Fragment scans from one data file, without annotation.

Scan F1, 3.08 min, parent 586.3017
mz,intensity
586.3017,999

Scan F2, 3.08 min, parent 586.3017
mz,intensity
109.0658,85
121.0653,133
127.0764,129
145.0647,83
155.0706,999
155.0791,200
159.0807,94
165.0935,95
167.0710,120
171.1174,85
175.0758,105
179.0710,97
183.0804,118
197.0972,109
207.0806,86
221.1334,89
223.1129,105
227.1082,90
